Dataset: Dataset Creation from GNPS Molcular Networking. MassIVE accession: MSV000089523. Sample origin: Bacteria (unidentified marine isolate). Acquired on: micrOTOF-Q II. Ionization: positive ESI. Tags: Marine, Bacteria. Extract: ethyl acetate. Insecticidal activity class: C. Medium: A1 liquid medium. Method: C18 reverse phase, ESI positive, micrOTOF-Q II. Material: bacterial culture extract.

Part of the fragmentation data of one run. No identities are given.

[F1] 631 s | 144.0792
129.082;404,
126.032;485,
118.065;818,
116.053;505,
115.940;141,
115.020;333,
114.015;151,
113.022;424,
112.022;1000,
91.004;192,
90.042;202

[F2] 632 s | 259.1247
259.123;1000,
257.114;18,
256.100;13,
255.092;10,
181.080;15,
168.071;6,
155.063;61,
154.066;139,
153.061;11,
146.059;11,
145.070;9,
142.048;5,
132.067;7,
130.070;6,
128.051;26,
127.051;29,
126.040;11,
117.055;20,
116.050;10,
115.053;37,
107.050;8,
91.050;42

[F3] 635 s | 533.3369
531.296;126,
530.194;155,
519.129;212,
441.272;202,
397.228;188,
386.160;132,
353.245;128,
332.152;118,
324.174;128,
321.085;144,
317.172;227,
316.168;516,
309.185;250,
307.177;146,
300.157;122,
289.125;159,
283.176;433,
273.102;175,
265.162;344,
261.123;235,
157.103;118,
133.083;1000

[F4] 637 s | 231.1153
187.093;444,
159.105;632,
158.069;470,
147.088;675,
145.083;1000,
144.080;427,
133.090;410,
132.060;863,
130.065;479,
129.053;487,
120.069;393,
118.064;880,
117.058;778,
116.048;564,
110.070;504,
108.056;385,
106.065;453,
105.065;880,
104.048;983,
103.047;684,
91.058;367,
89.032;684

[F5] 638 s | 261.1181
259.121;1000,
250.176;27,
246.099;30,
167.080;34,
155.069;25,
154.071;37,
144.050;25,
140.040;31,
134.089;30,
131.046;72,
130.061;45,
128.050;32,
123.041;29,
119.058;51,
117.061;38,
116.052;113,
115.048;83,
110.034;29,
107.071;41,
104.054;65,
103.053;320,
89.027;58

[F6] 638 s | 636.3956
634.299;882,
633.265;490,
620.225;464,
547.355;647,
489.293;412,
459.288;1000,
415.176;379,
397.242;359,
390.190;510,
386.844;366,
375.140;470,
347.206;372,
335.162;444,
327.196;438,
321.152;392,
314.676;379,
300.044;431,
294.130;530,
289.133;497,
283.181;405,
273.112;366,
99.038;379

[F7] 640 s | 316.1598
314.151;63,
300.166;56,
299.150;185,
298.154;1000,
296.138;75,
290.182;51,
289.160;60,
288.160;151,
276.164;110,
271.122;55,
270.157;348,
269.115;79,
132.046;50,
131.063;90,
130.063;437,
128.046;49,
120.044;161,
114.040;143,
106.066;51,
105.058;61,
99.053;144,
98.089;61

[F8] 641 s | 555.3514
553.209;565,
552.264;406,
511.110;277,
474.295;263,
448.177;295,
441.262;554,
398.324;446,
397.245;417,
379.328;392,
378.317;313,
353.209;690,
327.208;345,
309.188;622,
300.166;371,
283.172;327,
265.155;306,
257.117;503,
140.065;263,
133.090;1000,
130.068;601,
99.054;338,
98.091;363

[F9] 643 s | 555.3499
553.217;347,
552.290;215,
529.312;252,
425.138;176,
412.157;169,
397.238;535,
396.328;174,
378.338;176,
371.230;184,
353.223;234,
309.193;347,
301.177;163,
300.171;655,
280.156;176,
277.076;172,
275.080;171,
257.137;256,
133.089;1000,
130.064;646,
117.089;293,
98.092;422,
91.046;221

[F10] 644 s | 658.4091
656.281;692,
655.383;539,
642.297;539,
641.391;731,
622.263;558,
503.288;721,
459.283;1000,
437.220;548,
427.245;914,
382.131;683,
371.226;856,
357.042;721,
345.140;692,
344.217;548,
341.107;740,
331.152;567,
329.140;558,
306.108;567,
302.177;529,
300.169;827,
295.171;731,
264.068;606

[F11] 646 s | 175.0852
175.086;765,
155.057;163,
148.084;196,
147.097;228,
146.102;174,
135.051;268,
134.039;159,
133.059;134,
132.064;308,
131.056;587,
130.033;116,
125.055;112,
118.068;156,
117.058;156,
113.026;138,
109.050;156,
105.052;366,
104.048;1000,
102.048;138,
93.057;159,
92.056;225,
91.047;188

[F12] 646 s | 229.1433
197.202;98,
153.132;196,
145.081;411,
142.053;464,
140.041;428,
139.036;411,
133.088;491,
130.081;277,
128.093;312,
119.068;348,
116.074;152,
115.049;1000,
110.090;170,
106.061;339,
104.049;455

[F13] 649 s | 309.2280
307.155;788,
306.104;819,
291.161;970,
290.107;576,
289.175;561,
282.106;500,
279.079;591,
278.127;651,
266.181;591,
264.079;894,
263.112;621,
249.094;515,
247.104;606,
168.041;531,
130.072;819,
129.087;531,
121.062;485,
116.047;773,
109.072;788,
107.089;849,
103.052;1000,
92.041;591

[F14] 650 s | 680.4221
678.426;703,
671.920;412,
664.406;503,
657.391;339,
608.375;376,
581.834;345,
569.944;327,
558.240;352,
547.387;436,
526.312;358,
520.328;333,
432.283;600,
415.253;467,
414.347;1000,
332.717;327,
296.101;345,
283.168;643,
267.174;576,
150.073;333,
133.081;515,
101.050;545,
99.043;509

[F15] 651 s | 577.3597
575.286;319,
575.163;610,
574.367;399,
451.163;352,
443.295;343,
443.135;277,
414.321;329,
397.239;408,
395.217;277,
384.130;272,
373.662;291,
356.135;385,
353.214;615,
309.202;315,
289.117;258,
283.167;286,
277.136;258,
273.137;305,
271.153;254,
177.107;338,
133.083;1000,
121.072;277

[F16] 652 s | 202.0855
156.076;190,
146.070;337,
143.103;168,
142.058;190,
131.087;440,
122.959;65,
117.052;1000,
115.054;299,
113.055;120,
106.079;196,
105.045;239,
103.054;603,
95.009;261

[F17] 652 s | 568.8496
567.235;94,
566.277;40,
565.409;31,
326.165;27,
312.124;29,
310.202;34,
300.165;33,
298.130;61,
296.110;72,
292.106;28,
289.115;151,
288.113;1000,
285.137;32,
284.115;175,
283.110;30,
280.056;35,
271.087;72,
270.107;43,
263.069;34,
260.112;60,
130.064;98,
118.063;37

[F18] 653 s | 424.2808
424.282;1000,
422.242;55,
408.251;34,
406.271;58,
405.189;28,
404.193;24,
392.254;30,
388.159;25,
379.139;24,
366.214;22,
355.224;29,
341.069;20,
314.124;20,
300.074;20,
287.138;23,
282.127;35,
277.112;20,
271.158;19,
130.064;26,
117.049;22,
110.097;19,
106.065;21

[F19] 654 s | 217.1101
173.091;43,
172.089;353,
157.065;48,
146.074;47,
145.074;309,
134.062;41,
132.067;39,
131.065;91,
130.052;127,
129.042;53,
128.047;46,
120.069;39,
119.064;97,
118.063;644,
117.054;458,
116.048;684,
105.046;58,
104.050;265,
103.051;1000,
102.037;96,
92.050;51,
91.050;322

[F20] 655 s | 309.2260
307.163;1000,
293.139;448,
292.112;897,
291.145;285,
290.198;727,
289.121;443,
281.113;345,
279.125;436,
264.160;321,
261.128;461,
260.056;461,
221.114;303,
136.075;291,
132.068;345,
121.057;333,
119.054;443,
117.117;321,
117.059;309,
116.053;424,
110.077;297,
105.068;309,
103.043;345

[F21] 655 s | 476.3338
476.337;1000,
474.328;26,
474.164;48,
457.186;16,
446.314;23,
445.324;110,
444.310;376,
412.714;16,
387.272;15,
345.126;26,
342.136;17,
318.135;17,
315.158;19,
288.249;15,
282.082;15,
276.114;16,
262.068;15,
261.233;15,
260.245;107,
126.031;16,
99.099;18,
98.091;108

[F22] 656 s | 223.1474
195.183;369,
167.154;500,
162.051;385,
161.122;385,
151.098;1000,
147.092;362,
133.079;685,
125.106;500,
124.012;323,
117.054;285,
115.057;546,
112.028;292,
111.058;362,
110.064;308,
107.083;954,
106.062;677,
105.066;415,
103.074;338,
97.999;323,
96.073;323,
95.057;431,
88.031;362

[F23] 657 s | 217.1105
173.088;62,
172.089;338,
157.066;98,
156.056;49,
146.078;79,
145.076;366,
132.067;50,
131.061;63,
130.052;131,
129.043;73,
128.049;67,
119.063;141,
118.065;656,
117.054;388,
116.048;871,
107.053;43,
105.047;65,
104.050;361,
103.052;1000,
102.038;91,
92.053;51,
91.051;395

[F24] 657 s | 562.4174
562.409;985,
560.394;1000,
399.346;24,
398.342;62,
98.093;194

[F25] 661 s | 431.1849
431.181;409,
429.315;238,
429.189;46,
428.316;31,
413.318;51,
413.148;25,
412.306;27,
397.337;22,
385.331;33,
357.328;23,
287.127;63,
286.128;300,
285.125;1000,
284.117;156,
271.107;57,
270.102;396,
269.110;39,
260.233;22,
156.080;142,
130.058;23,
98.094;56

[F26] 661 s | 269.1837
269.183;1000,
267.165;47,
253.094;158,
251.181;85,
176.064;48,
160.044;57,
154.159;42,
148.102;42,
147.130;40,
137.072;41,
134.086;48,
130.062;38,
128.050;40,
122.082;47,
121.073;291,
117.057;38,
106.056;54,
105.035;63,
99.031;48,
94.058;61,
91.053;61,
86.090;37

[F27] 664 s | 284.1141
284.117;1000,
282.110;53,
269.111;14,
268.107;22,
267.131;14,
267.032;12,
266.133;43,
265.100;20,
264.111;34,
257.096;30,
256.102;50,
255.095;48,
141.057;24,
140.045;51,
130.067;13,
118.032;15,
117.057;18,
116.049;32,
115.052;82,
103.059;15,
99.074;11,
97.003;12

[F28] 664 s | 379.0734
377.153;936,
362.050;460,
361.147;413,
350.123;272,
348.150;281,
341.334;234,
334.107;281,
333.171;298,
332.096;796,
325.141;264,
319.148;243,
299.099;1000,
284.113;272,
267.134;285,
264.064;230,
263.078;285,
261.062;251,
143.070;264,
137.051;226,
130.062;596,
107.072;379,
105.008;226

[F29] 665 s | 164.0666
148.075;161,
128.057;92,
120.060;51,
119.064;128,
106.068;187,
105.068;1000,
96.038;183,
91.054;88

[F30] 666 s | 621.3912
621.382;89,
619.388;479,
618.396;241,
415.241;90,
406.126;104,
398.342;82,
397.248;211,
371.240;88,
353.213;122,
336.115;96,
309.208;115,
307.129;151,
306.111;1000,
283.184;81,
280.119;144,
277.128;83,
274.096;155,
273.098;91,
265.164;190,
264.172;90,
256.106;78,
133.084;104

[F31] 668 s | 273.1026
273.103;1000,
271.086;89,
257.101;36,
256.098;160,
255.092;126,
254.084;13,
245.107;15,
244.097;17,
243.095;23,
217.096;16,
154.062;20,
146.062;15,
144.048;13,
143.072;28,
131.066;14,
130.063;82,
129.052;54,
128.047;84,
117.054;48,
116.049;75,
115.051;38,
104.050;15

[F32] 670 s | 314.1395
297.137;167,
287.200;151,
286.179;203,
268.148;118,
177.054;136,
149.069;148,
146.059;151,
145.031;167,
144.060;124,
142.044;117,
130.070;176,
122.066;191,
121.061;1000,
120.042;586,
117.033;892,
106.054;164,
105.079;136,
103.052;821,
102.042;135,
94.058;164,
93.059;114,
91.053;158

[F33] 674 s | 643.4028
643.409;357,
641.290;332,
641.171;281,
640.279;321,
629.352;242,
564.190;231,
441.254;516,
414.327;444,
412.325;1000,
397.251;231,
383.153;440,
353.223;325,
352.089;267,
337.115;271,
303.135;256,
302.110;245,
298.152;354,
281.120;321,
280.126;527,
273.104;271,
265.170;332,
133.091;350

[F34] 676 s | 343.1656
343.167;1000,
341.208;161,
326.126;107,
324.134;161,
313.118;131,
307.174;87,
301.104;231,
300.169;157,
298.154;144,
297.089;155,
294.069;79,
283.194;79,
264.003;142,
158.054;131,
143.046;91,
132.047;113,
130.066;322,
129.060;105,
121.035;92,
118.043;105,
117.025;144,
98.089;83

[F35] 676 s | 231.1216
188.135;256,
149.067;367,
136.046;385,
133.075;205,
131.056;479,
130.059;205,
129.044;308,
121.041;316,
120.045;761,
118.035;573,
117.058;615,
114.039;393,
110.991;444,
110.049;393,
109.062;282,
108.073;359,
105.068;325,
102.040;393,
100.076;1000,
94.027;393,
93.039;410,
91.051;231

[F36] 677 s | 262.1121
260.115;60,
256.093;50,
232.995;43,
155.061;58,
143.041;116,
131.044;114,
129.067;82,
126.035;84,
124.075;67,
121.088;47,
120.077;440,
115.044;54,
113.031;62,
110.984;41,
109.042;60,
107.046;202,
105.064;56,
104.057;50,
103.051;1000,
96.982;75,
95.067;84,
91.049;58

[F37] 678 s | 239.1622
183.086;92,
182.086;576,
181.081;458,
156.073;94,
155.070;306,
154.068;1000,
142.063;132,
141.061;121,
140.046;184,
132.056;106,
131.069;155,
130.063;153,
129.055;164,
128.055;87,
123.079;79,
116.054;153,
115.054;820,
114.041;102,
105.043;87,
103.037;163,
98.091;91,
92.043;93

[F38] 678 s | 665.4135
663.259;434,
647.188;337,
589.301;302,
485.292;342,
441.265;410,
415.319;371,
413.317;488,
412.320;415,
397.222;678,
383.158;1000,
370.230;434,
361.171;371,
343.168;356,
340.106;415,
315.110;405,
308.217;298,
295.082;625,
289.118;380,
283.090;468,
275.088;322,
133.079;361,
96.048;307

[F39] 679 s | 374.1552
372.254;163,
372.109;136,
356.135;84,
355.193;72,
314.099;109,
313.161;74,
312.151;96,
303.100;91,
301.106;67,
287.084;86,
283.091;106,
265.127;79,
264.089;67,
260.125;77,
259.080;90,
255.174;69,
177.052;194,
145.036;244,
118.055;86,
117.030;1000,
106.039;143,
96.041;114

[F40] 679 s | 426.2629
424.217;517,
410.281;352,
408.173;370,
398.095;261,
395.153;248,
394.132;357,
392.126;413,
380.281;261,
380.116;330,
366.142;365,
341.175;274,
327.124;409,
325.110;361,
310.138;278,
300.202;252,
299.203;374,
292.147;339,
269.089;1000,
160.098;322,
130.077;261,
123.074;239,
98.094;778

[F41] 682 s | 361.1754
359.169;23,
345.169;67,
344.173;212,
343.168;1000,
263.115;21,
262.130;67,
261.126;387,
231.116;31,
155.090;38,
154.087;93,
149.077;29,
129.060;23,
124.072;27,
114.034;43,
102.036;77,
83.046;38

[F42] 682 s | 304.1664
304.164;402,
302.231;142,
302.143;149,
290.948;231,
288.119;167,
286.132;91,
274.093;234,
272.941;111,
171.061;91,
141.103;246,
131.076;97,
130.069;137,
120.042;539,
118.064;279,
114.106;126,
113.105;1000,
113.032;87,
105.065;130,
99.052;125,
96.079;429,
94.058;190,
92.047;85

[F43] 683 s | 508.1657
508.165;1000,
506.207;148,
505.336;47,
505.202;65,
490.188;55,
458.117;45,
442.154;44,
440.133;207,
413.150;95,
412.145;114,
396.120;62,
391.098;53,
382.115;52,
367.130;86,
348.094;46,
347.108;45,
339.171;51,
290.182;45,
289.118;51,
283.114;50,
273.107;44,
117.087;47

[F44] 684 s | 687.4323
679.426;185,
671.242;131,
627.313;121,
536.270;123,
433.097;147,
415.338;177,
414.331;1000,
412.332;155,
398.311;135,
397.240;229,
391.197;215,
385.153;123,
383.133;264,
374.139;121,
373.162;175,
317.989;274,
307.146;121,
299.987;241,
295.693;125,
271.993;294,
265.163;213,
133.084;425

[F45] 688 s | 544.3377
542.258;609,
529.184;215,
528.160;226,
525.164;205,
514.114;222,
509.293;1000,
483.123;202,
469.678;195,
440.341;199,
421.213;215,
399.147;320,
333.183;465,
329.088;222,
311.099;205,
289.166;495,
284.118;226,
274.095;219,
264.082;229,
261.137;387,
110.081;212,
103.057;236,
99.036;337

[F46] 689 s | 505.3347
505.338;1000,
503.311;193,
503.171;99,
487.248;70,
486.372;66,
473.199;59,
472.325;47,
471.217;53,
377.171;52,
360.146;48,
341.124;54,
318.108;55,
314.079;54,
313.161;45,
311.111;84,
309.126;57,
283.086;48,
276.083;58,
274.120;67,
270.071;46,
254.081;50,
136.075;66

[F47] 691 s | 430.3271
430.330;1000,
428.325;6,
412.323;14,
302.243;12,
288.232;7,
260.208;6,
248.107;5,
150.127;6,
130.062;15,
98.093;52

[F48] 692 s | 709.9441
708.437;390,
708.285;234,
707.452;1000,
693.232;133,
560.387;251,
430.325;241,
415.340;146,
414.333;155,
412.324;213,
371.127;109,
369.156;179,
368.226;122,
368.131;152,
367.119;234,
366.139;732,
365.192;121,
347.179;104,
344.151;296,
331.099;121,
329.116;98,
271.109;123,
130.068;128

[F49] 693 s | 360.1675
360.169;1000,
358.163;15,
343.158;16,
342.174;10,
333.179;22,
332.173;118,
315.163;9,
215.121;8,
187.122;8,
137.069;90,
133.051;10,
132.073;8,
128.047;14,
126.033;11,
123.090;47,
120.074;8,
117.063;8,
115.053;15,
110.092;8,
109.074;56,
92.049;9,
91.050;32

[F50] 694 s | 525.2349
525.233;1000,
523.203;43,
522.463;27,
522.352;30,
508.174;39,
495.126;23,
491.124;20,
438.233;22,
427.162;18,
405.148;19,
367.109;20,
361.095;18,
345.146;36,
344.163;62,
301.135;20,
293.083;20,
282.090;19,
264.108;20,
261.091;18,
121.060;31,
98.089;30,
61.012;19

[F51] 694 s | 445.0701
443.173;481,
442.332;159,
430.335;324,
428.216;170,
427.134;177,
414.140;152,
398.213;185,
372.206;167,
344.132;175,
336.187;230,
327.121;137,
313.099;137,
312.116;225,
310.128;165,
300.122;185,
278.001;522,
277.004;1000,
276.098;132,
133.045;134,
111.072;185,
98.097;415,
93.064;137

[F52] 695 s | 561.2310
561.238;230,
559.363;107,
559.218;197,
558.376;100,
558.257;79,
544.257;45,
528.155;72,
503.334;85,
502.335;157,
499.124;45,
432.149;83,
398.345;139,
397.125;45,
380.327;60,
299.139;157,
298.132;1000,
282.105;59,
281.107;69,
264.097;119,
130.064;118,
107.046;53,
98.093;204

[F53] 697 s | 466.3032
466.306;1000,
464.229;68,
451.223;31,
431.331;72,
430.328;246,
423.135;29,
412.337;40,
384.328;36,
340.136;26,
338.124;26,
318.137;32,
300.115;26,
295.112;42,
288.099;39,
287.163;26,
286.140;28,
278.104;48,
270.114;27,
262.085;34,
110.072;27,
98.098;43,
95.017;31

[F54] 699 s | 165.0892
143.073;92,
120.867;83,
112.039;99,
109.071;127,
107.001;99,
106.081;131,
105.069;1000,
104.957;64,
91.049;111

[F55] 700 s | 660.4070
660.409;1000,
658.343;24,
657.318;15,
560.394;21,
542.388;23,
415.341;16,
414.323;41,
409.138;9,
398.327;13,
389.120;18,
381.348;9,
362.111;9,
350.128;11,
340.104;9,
323.101;11,
309.090;9,
284.112;9,
270.095;9,
263.272;9,
136.077;12,
105.069;10,
98.090;27

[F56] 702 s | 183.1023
183.101;363,
163.086;363,
153.098;392,
153.045;392,
139.029;108,
136.062;451,
122.062;98,
119.082;559,
117.064;441,
111.042;696,
109.060;431,
108.988;382,
108.041;559,
107.045;843,
104.056;284,
103.057;569,
102.047;431,
101.019;1000,
98.068;471,
94.860;206

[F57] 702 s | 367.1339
365.151;58,
349.119;65,
330.238;22,
321.109;21,
320.062;26,
319.118;27,
309.108;107,
308.118;121,
307.114;1000,
289.098;31,
157.076;23,
118.028;60,
110.100;23,
106.995;149,
105.081;22,
104.018;21

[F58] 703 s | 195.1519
164.015;218,
162.115;228,
153.094;198,
135.056;96,
134.076;386,
133.081;345,
123.088;183,
122.084;355,
121.080;1000,
119.069;234,
109.076;213,
108.093;335,
107.073;482,
106.060;269,
104.043;274,
97.063;162,
96.992;122,
96.055;152,
95.049;107,
94.057;782,
91.052;538,
90.958;96

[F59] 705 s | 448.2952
448.297;1000,
446.285;39,
428.270;7,
414.329;7,
413.321;34,
412.323;160,
403.143;7,
386.334;7,
385.326;26,
384.328;125,
380.285;45,
372.148;7,
304.113;8,
280.122;9,
278.997;7,
270.078;7,
130.068;9,
126.114;11,
126.032;7,
115.051;7,
105.065;13,
98.093;89

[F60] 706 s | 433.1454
431.331;525,
431.209;117,
430.327;210,
415.187;60,
413.310;65,
406.174;51,
304.138;54,
299.117;52,
296.106;47,
295.120;78,
294.113;123,
289.126;45,
283.117;76,
281.110;107,
249.104;102,
248.109;511,
158.065;133,
132.064;54,
131.064;176,
130.065;1000,
105.074;63,
98.093;82
